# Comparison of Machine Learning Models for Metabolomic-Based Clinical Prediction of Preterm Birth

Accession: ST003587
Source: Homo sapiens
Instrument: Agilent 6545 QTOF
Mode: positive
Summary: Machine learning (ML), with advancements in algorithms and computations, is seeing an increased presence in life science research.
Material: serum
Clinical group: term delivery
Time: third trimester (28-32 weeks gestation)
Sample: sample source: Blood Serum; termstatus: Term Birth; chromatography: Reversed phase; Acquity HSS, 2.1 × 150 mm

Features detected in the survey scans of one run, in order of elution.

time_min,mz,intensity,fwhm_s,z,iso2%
0.82,259.064,6.0e2,3,-,-
0.82,608.873,5.0e2,3,-,-
0.82,287.070,5.4e2,3,-,-
0.82,177.061,5.4e2,2,-,-
0.82,421.116,4.4e2,3,-,-
0.83,353.129,1.1e3,3,-,-
0.83,310.912,6.2e2,4,-,-
0.83,676.858,5.1e2,3,-,-
0.83,668.868,1.2e3,3,-,-
0.83,804.842,8.7e2,2,-,-
0.83,600.880,6.8e2,3,-,-
0.83,514.874,6.4e2,2,-,-
0.83,872.828,5.6e2,2,-,-
0.83,744.845,5.2e2,3,-,-
0.83,650.848,4.8e2,2,-,-
0.83,106.951,4.7e2,5,-,-
0.83,812.831,3.7e2,2,-,-
0.83,880.816,3.2e2,2,-,-
0.84,446.886,1.2e3,3,-,-
0.84,378.899,1.2e3,3,-,-
0.84,736.855,9.8e2,3,-,-
0.84,582.860,5.2e2,2,-,-
0.84,940.815,4.6e2,2,-,-
0.84,718.834,4.3e2,2,-,-
0.84,710.848,3.5e2,2,-,-
0.84,364.053,7.3e2,3,-,-
0.84,198.974,4.6e2,3,-,-
0.84,620.027,4.4e2,2,-,-
0.84,302.073,4.3e2,2,-,-
0.85,552.040,7.8e2,2,-,-
0.85,624.846,1.6e3,2,-,-
0.85,692.833,1.5e3,2,-,-
0.85,760.819,1.2e3,1,-,-
0.85,828.806,9.4e2,1,-,-
0.85,490.869,5.6e2,1,-,-
0.85,626.844,4.0e2,1,-,-
0.86,422.881,8.6e2,2,-,-
0.86,684.801,3.9e2,1,-,-
0.87,410.856,1.3e3,2,-,-
0.87,191.040,1.2e3,8,-,-
0.87,412.852,9.2e2,2,-,-
0.87,354.894,9.1e2,2,-,-
0.87,284.909,9.0e2,2,-,-
0.87,478.842,8.7e2,1,-,-
0.87,546.829,7.0e2,1,-,-
0.87,614.817,6.9e2,1,-,-
0.87,232.896,1.2e3,2,-,-
0.87,134.019,4.7e2,2,-,-
0.87,344.864,4.6e2,1,-,-
0.88,342.868,7.3e2,2,-,-
0.88,274.880,6.5e2,1,-,-
0.88,402.823,5.0e2,1,-,-
0.88,276.877,5.0e2,1,-,-
0.88,208.891,1.3e3,2,-,-
0.88,400.826,6.5e2,1,-,-
0.89,266.850,5.2e2,1,-,-
0.89,164.029,3.7e2,7,-,-
0.89,82.945,8.7e2,6,-,-
0.90,96.922,5.8e2,6,-,-
0.90,383.115,1.0e3,6,-,-
0.90,219.027,8.5e2,6,-,-
0.90,60.080,5.1e2,6,-,-
0.90,376.731,3.1e2,2,-,-
0.91,254.823,1.6e3,4,-,-
0.91,372.737,1.0e3,3,-,-
0.91,189.134,5.4e2,3,-,-
0.91,138.906,4.8e2,4,-,-
0.91,488.654,4.2e2,2,-,-
0.91,76.076,4.2e2,1,-,-
0.91,221.186,3.9e2,3,-,-
0.91,434.690,3.4e2,3,-,-
0.91,548.610,3.2e2,1,-,-
0.91,260.815,2.8e2,2,-,-
0.92,106.086,1.3e3,4,-,-
0.92,258.817,1.1e3,4,-,-
0.92,374.734,8.7e2,3,-,-
0.92,432.692,7.2e2,3,-,-
0.92,312.782,6.2e2,4,-,-
0.92,316.775,6.0e2,3,-,-
0.92,490.651,4.8e2,3,-,-
0.92,370.740,4.4e2,3,-,-
0.92,494.841,3.9e2,3,-,-
0.92,428.698,3.2e2,2,-,-
0.92,198.862,1.3e3,4,-,-
0.92,314.779,1.1e3,4,-,-
0.92,156.043,9.7e2,5,-,-
0.92,430.695,8.6e2,3,-,-
0.92,249.107,4.4e2,4,-,-
0.93,196.865,1.4e3,4,-,-
0.93,376.927,5.0e2,5,-,-
0.93,378.924,4.8e2,5,-,-
0.93,200.859,4.2e2,3,-,-
0.93,154.059,1.4e3,4,-,-
0.93,396.008,1.0e3,5,-,-
0.93,152.023,6.5e2,5,-,-
0.93,455.963,5.6e2,6,-,-
0.93,316.111,5.5e2,5,-,-
0.93,320.966,4.3e2,6,-,-
0.93,230.954,3.4e2,1,-,-
0.94,237.051,7.8e2,4,-,-
